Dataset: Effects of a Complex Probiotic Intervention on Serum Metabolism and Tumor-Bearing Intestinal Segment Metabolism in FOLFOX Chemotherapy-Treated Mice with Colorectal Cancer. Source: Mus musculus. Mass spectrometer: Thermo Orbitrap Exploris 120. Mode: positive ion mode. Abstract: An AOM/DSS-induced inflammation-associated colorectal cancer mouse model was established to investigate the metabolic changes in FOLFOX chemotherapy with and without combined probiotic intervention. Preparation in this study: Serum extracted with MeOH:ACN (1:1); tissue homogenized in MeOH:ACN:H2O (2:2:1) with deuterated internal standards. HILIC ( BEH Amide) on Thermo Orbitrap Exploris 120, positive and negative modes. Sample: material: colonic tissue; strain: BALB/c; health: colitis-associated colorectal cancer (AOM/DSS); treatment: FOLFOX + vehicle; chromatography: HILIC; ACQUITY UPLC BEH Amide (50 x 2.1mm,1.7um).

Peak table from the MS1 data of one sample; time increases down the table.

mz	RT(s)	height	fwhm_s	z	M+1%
822.538	88	3.0e5	15	1	45
88.112	89	2.4e6	11	-	-
96.922	89	4.8e5	14	-	-
112.896	89	3.8e5	14	-	-
80.948	89	2.9e5	17	-	-
381.224	89	2.6e5	4	-	-
796.525	89	5.7e5	14	1	44
792.551	89	3.5e5	16	-	-
218.989	89	3.0e5	8	-	-
203.015	89	2.8e5	7	-	-
770.511	89	2.6e5	13	-	-
821.529	89	2.4e5	13	-	-
164.057	90	9.3e5	7	-	-
327.336	90	2.8e5	4	-	-
388.226	90	2.5e5	5	-	-
271.092	91	1.1e6	6	-	-
246.189	91	8.1e5	7	-	-
86.060	91	3.0e5	23	-	-
191.081	91	2.2e5	24	-	-
446.326	92	1.9e6	10	1	29
265.154	92	1.6e6	5	1	17
412.342	92	7.4e5	11	1	30
516.299	92	5.0e5	5	1	29
133.072	92	4.2e5	5	-	-
155.054	92	2.6e5	5	-	-
141.999	92	1.8e6	5	-	-
807.636	92	1.4e6	11	1	52
533.325	92	1.2e6	5	1	32
480.276	92	5.6e5	5	1	29
538.280	92	4.3e5	5	1	35
554.253	92	3.6e5	5	-	-
113.046	92	3.2e5	16	-	-
594.376	92	3.1e5	17	-	-
376.189	92	2.8e5	5	-	-
421.247	92	2.7e5	4	-	-
171.055	92	2.5e5	23	-	-
263.142	93	1.4e6	7	1	13
216.098	93	9.7e5	5	-	-
196.083	93	4.2e5	6	-	-
186.112	93	3.5e5	9	-	-
143.995	93	2.3e5	5	-	-
438.297	93	2.2e5	6	-	-
422.326	94	1.4e6	9	1	28
318.181	94	4.0e5	5	-	-
182.048	95	1.2e6	5	-	-
90.186	95	9.7e5	5	-	-
180.088	95	7.1e5	5	-	-
244.191	95	5.6e5	5	-	-
90.410	95	5.4e5	8	-	-
304.075	95	4.5e5	8	-	-
350.086	95	4.2e5	5	-	-
90.055	95	3.9e5	75	-	-
85.029	95	3.4e5	12	-	-
229.060	95	2.7e5	5	-	-
245.034	95	2.5e5	4	-	-
312.130	96	2.4e6	6	1	13
833.650	96	1.8e6	9	1	60
849.624	96	1.4e6	9	1	45
835.665	96	1.3e6	9	1	50
851.639	96	1.0e6	8	1	46
70.029	96	8.9e5	32	-	-
78.175	96	6.9e5	3	-	-
805.621	96	6.2e5	11	1	44
90.297	96	4.5e5	7	-	-
831.634	96	4.2e5	9	1	51
70.065	96	3.5e5	23	-	-
299.305	96	3.1e5	3	-	-
847.608	96	2.9e5	9	-	-
90.521	96	2.6e5	7	-	-
330.247	96	2.5e5	7	-	-
219.076	96	2.4e5	10	-	-
464.386	96	1.2e6	7	1	30
303.173	96	8.4e5	5	1	17
799.668	96	8.3e5	7	1	51
797.654	96	3.8e5	7	1	58
97.040	96	3.7e5	23	-	-
100.039	96	3.3e5	35	-	-
708.599	96	2.9e5	7	-	-
244.129	96	2.9e5	9	-	-
823.607	96	2.4e5	8	1	66
408.214	96	2.2e5	5	-	-
108.055	97	2.7e6	34	-	-
293.059	97	2.3e6	15	1	17
396.311	97	1.6e6	7	1	30
118.032	97	1.1e6	25	-	-
394.295	97	8.1e5	8	1	20
136.062	97	8.1e5	29	-	-
335.127	97	7.6e5	5	-	-
227.114	97	6.9e5	7	-	-
440.337	97	3.2e5	6	-	-
275.048	97	2.9e5	20	-	-
382.295	97	2.2e5	7	-	-
81.290	98	1.2e6	3	-	-
81.066	98	1.0e6	3	-	-
75.100	98	8.0e5	31	-	-
380.185	98	5.6e5	4	-	-
326.137	98	3.4e5	5	-	-
796.580	98	3.2e5	11	1	60
384.310	98	3.0e5	9	-	-
111.091	98	2.8e5	31	-	-
821.591	98	2.5e5	6	1	61
431.274	98	2.3e5	3	-	-
320.097	98	2.3e5	5	-	-
771.639	98	2.2e5	7	-	-
392.279	98	2.1e6	7	1	29
781.621	98	7.5e5	7	1	54
755.605	98	6.3e5	7	1	46
779.606	98	5.4e5	8	1	53
258.160	98	4.5e5	5	-	-
336.070	98	4.1e5	5	-	-
72.081	98	3.7e5	31	-	-
391.176	98	3.2e5	3	-	-
311.069	98	2.9e5	11	-	-
580.360	98	2.6e5	8	-	-
281.098	98	2.6e5	4	-	-
126.102	98	2.6e5	32	-	-
259.103	99	1.7e6	5	1	11
358.295	99	1.4e6	8	1	26
77.951	99	1.3e6	3	-	-
795.575	99	3.6e5	7	-	-
84.181	99	3.4e5	7	-	-
745.622	100	8.4e5	6	-	-
88.076	100	5.0e5	30	-	-
100.050	100	4.4e5	5	-	-
292.144	100	3.9e5	5	-	-
415.291	100	2.4e5	4	-	-
126.066	100	2.5e6	5	-	-
727.567	100	2.3e6	10	1	39
81.290	100	2.0e6	3	-	-
751.573	100	1.7e6	7	1	47
242.113	100	1.6e6	5	-	-
769.561	100	1.6e6	8	1	48
743.606	100	9.6e5	6	1	41
436.355	100	8.7e5	5	1	27
483.218	100	4.7e5	4	1	32
88.050	100	3.0e5	27	-	-
598.388	100	2.5e5	5	-	-
548.407	100	2.4e5	5	-	-
179.118	100	2.2e5	27	-	-
222.055	100	2.2e5	8	-	-
753.589	101	2.0e6	7	1	49
81.066	101	1.8e6	5	-	-
767.545	101	1.4e6	7	-	-
81.402	101	8.7e5	6	-	-
81.178	101	7.7e5	6	-	-
233.059	101	3.6e5	4	-	-
729.074	101	3.5e5	5	-	-
115.086	101	3.3e5	11	-	-
184.003	101	3.3e5	23	-	-
434.339	101	3.3e5	5	-	-
301.139	101	3.0e5	5	-	-
713.553	101	2.8e5	6	-	-
810.532	101	2.6e5	7	-	-
296.127	101	2.5e5	6	-	-
534.392	101	2.5e5	4	-	-
1090.852	101	2.5e5	3	-	-
728.070	101	2.3e5	5	-	-
102.091	101	2.2e5	18	-	-
78.398	102	2.6e6	3	-	-
329.149	102	1.4e6	5	1	23
715.574	102	1.3e6	6	1	41
142.035	102	7.5e5	23	-	-
391.777	102	3.5e5	5	-	-
736.569	102	2.8e5	7	-	-
739.572	102	2.7e5	6	2	70
79.733	102	2.4e5	5	-	-
390.263	102	2.2e5	4	-	-
714.560	102	1.5e6	5	2	93
722.546	102	1.0e6	5	2	112
1065.849	102	9.5e5	5	2	127
302.214	102	9.1e5	5	1	21
199.999	102	8.7e5	24	-	-
726.057	102	7.1e5	5	-	-
1076.839	102	6.3e5	3	1	69
158.012	102	6.1e5	20	-	-
716.061	102	5.4e5	4	-	-
152.056	102	5.1e5	4	-	-
1084.823	102	5.1e5	5	2	105
711.544	102	4.9e5	6	1	53
356.279	102	4.4e5	9	-	-
304.165	102	4.2e5	4	-	-
1077.342	102	3.9e5	5	2	113
244.144	102	3.3e5	5	-	-
721.541	102	3.3e5	3	2	64
988.655	102	3.3e5	5	-	-
80.729	102	3.3e5	6	-	-
804.516	102	3.0e5	5	-	-
733.546	102	2.9e5	5	2	57
944.677	102	2.9e5	5	-	-
82.504	102	2.5e5	7	-	-
414.321	102	2.3e5	11	-	-
1064.841	102	2.2e5	4	-	-
1075.829	102	2.1e5	4	2	133
723.542	103	2.4e6	6	1	51
704.496	103	2.0e6	5	-	-
739.514	103	1.6e6	7	1	58
264.107	103	1.4e6	13	-	-
368.279	103	1.2e6	9	1	29
80.618	103	8.9e5	7	-	-
200.996	103	7.4e5	28	-	-
520.376	103	7.2e5	6	1	38
82.393	103	6.3e5	7	-	-
410.290	103	5.7e5	5	1	26
761.634	103	5.2e5	9	1	58
337.237	103	4.9e5	12	-	-
175.895	103	4.8e5	6	-	-
1073.830	103	3.8e5	3	2	88
78.510	103	3.7e5	5	-	-
383.789	103	3.6e5	6	2	68
302.175	103	2.8e5	6	-	-
286.089	103	2.8e5	7	-	-
176.018	103	2.7e5	4	-	-
714.054	103	2.7e5	3	-	-
229.154	103	2.5e5	3	-	-
158.972	103	2.4e5	19	-	-
1083.823	103	2.4e5	4	-	-
530.357	103	2.3e5	3	-	-
176.146	103	2.3e5	5	-	-
494.360	104	2.5e6	6	1	28
140.002	104	2.4e6	27	1	7
704.513	104	1.8e6	6	1	12
199.001	104	1.7e6	28	-	-
183.061	104	8.3e5	23	-	-
167.048	104	6.8e5	26	-	-
76.618	104	6.6e5	5	-	-
564.392	104	6.0e5	3	-	-
1168.898	104	4.4e5	3	-	-
201.087	104	4.0e5	7	-	-
371.264	104	3.1e5	5	-	-
76.730	104	2.5e5	5	-	-
87.044	104	2.0e6	4	-	-
566.322	104	1.8e6	5	1	31
148.042	104	1.3e6	6	-	-
300.199	104	5.5e5	5	-	-
606.294	104	5.0e5	5	-	-
1004.627	104	5.0e5	3	-	-
590.320	104	4.7e5	6	-	-
727.515	104	4.5e5	5	-	-
1166.882	104	4.3e5	2	-	-
192.047	104	4.1e5	3	-	-
154.168	104	3.9e5	5	-	-
408.323	104	3.3e5	5	-	-
147.091	105	2.7e6	5	1	11
608.464	105	2.0e6	6	1	34
582.294	105	1.9e6	6	1	35
673.529	105	5.4e5	5	1	35
113.071	105	4.7e5	27	-	-
190.032	105	4.5e5	4	-	-
104.992	105	3.8e5	24	-	-
528.340	105	3.1e5	5	-	-
262.053	105	2.8e5	3	-	-
510.297	105	2.6e5	3	-	-
75.061	105	2.3e5	4	-	-
492.345	106	1.7e6	5	1	33
309.090	106	1.6e6	6	1	20
366.264	106	9.1e5	6	-	-
924.560	106	4.7e5	4	-	-
130.061	106	4.3e5	4	-	-
347.171	106	4.2e5	3	-	-
130.159	106	4.1e5	52	-	-
418.316	106	3.9e5	7	-	-
561.314	106	2.8e5	3	-	-
504.344	106	2.4e6	5	1	42
606.449	106	2.4e6	5	1	36
488.312	106	2.2e6	5	1	30
490.329	106	2.0e6	5	1	30
530.324	106	1.9e6	5	1	29
328.248	106	1.5e6	7	1	21
518.300	106	1.2e6	5	1	27
342.263	106	1.0e6	6	1	21
528.307	106	8.9e5	6	-	-
469.204	106	7.3e5	4	-	-
771.429	106	6.3e5	3	-	-
594.449	106	5.8e5	5	-	-
548.275	106	5.4e5	4	1	40
831.693	106	4.7e5	5	-	-
564.248	106	3.8e5	5	-	-
926.573	106	3.7e5	4	-	-
502.269	107	2.2e6	6	1	27
266.053	107	2.0e6	5	-	-
250.079	107	1.7e6	5	-	-
502.326	107	1.6e6	5	1	26
707.435	107	1.5e6	3	1	39
627.535	107	1.1e6	4	1	55
691.404	107	1.1e6	3	1	35
909.545	107	1.1e6	5	1	50
364.136	107	8.8e5	3	-	-
749.445	107	7.6e5	7	-	-
925.517	107	6.9e5	5	1	64
632.401	107	6.2e5	3	-	-
341.156	107	6.1e5	5	-	-
625.519	107	5.4e5	4	1	31
885.546	107	4.7e5	5	-	-
907.530	107	4.6e5	4	-	-
693.419	107	4.5e5	3	-	-
943.652	107	4.3e5	3	-	-
829.678	107	3.8e5	5	-	-
540.248	107	3.8e5	5	-	-
650.438	107	2.2e5	22	-	-
339.141	108	1.5e6	5	1	15
542.321	108	1.3e6	6	1	29
747.430	108	1.1e6	4	1	46
927.621	108	1.0e6	4	-	-
887.564	108	9.5e5	4	1	45
276.116	108	9.0e5	3	-	-
979.604	108	8.3e5	3	1	48
604.432	108	8.1e5	4	1	35
900.556	108	7.9e5	5	1	38
113.047	108	6.8e5	4	-	-
929.636	108	6.7e5	4	-	-
794.371	108	5.7e5	3	1	62
983.644	108	4.4e5	5	-	-
510.391	108	4.1e5	3	-	-
981.622	108	4.0e5	3	-	-
345.122	108	3.6e5	3	-	-
932.618	108	2.9e5	3	-	-
100.511	108	2.7e5	3	-	-
98.975	108	2.6e5	19	-	-
559.298	108	2.4e5	5	-	-
516.299	108	2.0e6	5	1	30
600.402	108	1.7e6	5	1	42
723.430	108	1.3e6	4	1	43
478.329	108	1.3e6	5	1	25
957.631	108	4.2e5	3	-	-
743.389	108	4.0e5	5	-	-
128.082	108	2.6e5	34	-	-
516.368	108	2.6e5	3	-	-
538.281	109	1.6e6	4	1	32
594.484	109	1.4e6	4	1	32
554.254	109	1.3e6	5	1	26
901.606	109	1.3e6	5	-	-
953.589	109	1.1e6	3	1	61
498.289	109	1.0e6	4	1	31
665.388	109	7.6e5	3	-	-
933.626	109	5.8e5	5	-	-
566.418	109	5.4e5	4	-	-
414.357	109	2.6e5	4	-	-
876.553	110	2.2e6	4	1	52
875.588	110	1.9e6	3	-	-
498.415	110	1.6e6	5	1	43
576.402	110	1.6e6	5	-	-
574.385	110	1.2e6	4	1	43
987.676	110	1.0e6	3	1	66
745.586	110	1.0e6	4	-	-
484.280	110	9.3e5	4	-	-
450.298	110	7.0e5	4	-	-
858.525	110	6.9e5	4	-	-
276.199	110	5.8e5	3	-	-
274.183	110	5.3e5	3	-	-
564.400	110	5.1e5	3	-	-
747.602	110	5.0e5	6	-	-
599.504	110	4.3e5	3	-	-
881.515	110	4.0e5	4	-	-
254.117	110	3.7e5	5	-	-
139.988	110	3.6e5	24	-	-
169.061	110	3.3e5	27	-	-
340.248	110	2.5e5	5	-	-
808.512	110	2.3e6	3	1	43
840.574	110	2.1e6	3	1	46
570.354	110	2.0e6	5	1	34
834.526	110	1.7e6	4	1	55
810.527	110	1.4e6	3	1	53
436.282	110	1.1e6	3	-	-
590.455	110	8.7e5	4	1	35
850.498	110	8.6e5	3	-	-
959.643	110	6.9e5	6	-	-
859.530	110	6.8e5	3	-	-
985.660	110	6.2e5	6	1	42
860.536	110	6.1e5	4	1	48
874.497	110	5.7e5	4	-	-
382.259	110	5.2e5	4	-	-
90.283	110	5.0e5	3	-	-
588.342	110	4.3e5	3	-	-
1039.662	110	3.8e5	4	-	-
92.950	110	3.6e5	3	-	-
832.509	110	3.5e5	3	-	-
131.344	110	2.6e5	3	-	-
168.025	110	2.2e5	22	-	-
478.293	111	2.7e6	4	1	26
878.573	111	1.9e6	3	1	58
717.554	111	1.9e6	5	1	48
784.512	111	1.6e6	3	-	-
880.589	111	1.3e6	3	-	-
424.282	111	1.2e6	3	-	-
316.248	111	9.9e5	5	-	-
494.382	111	9.8e5	5	1	30
479.089	111	9.0e5	3	-	-
175.022	111	7.5e5	3	-	-
70.125	111	7.3e5	3	-	-
327.058	111	4.6e5	3	-	-
166.051	111	4.2e5	26	-	-
518.382	111	3.7e5	3	-	-
788.544	112	3.1e6	3	1	47
472.400	112	3.0e6	5	1	30
564.438	112	2.9e6	5	1	34
582.424	112	2.9e6	4	1	38
790.557	112	2.9e6	3	1	46
535.353	112	1.3e6	3	-	-
602.350	112	1.3e6	4	-	-
543.345	112	1.1e6	3	-	-
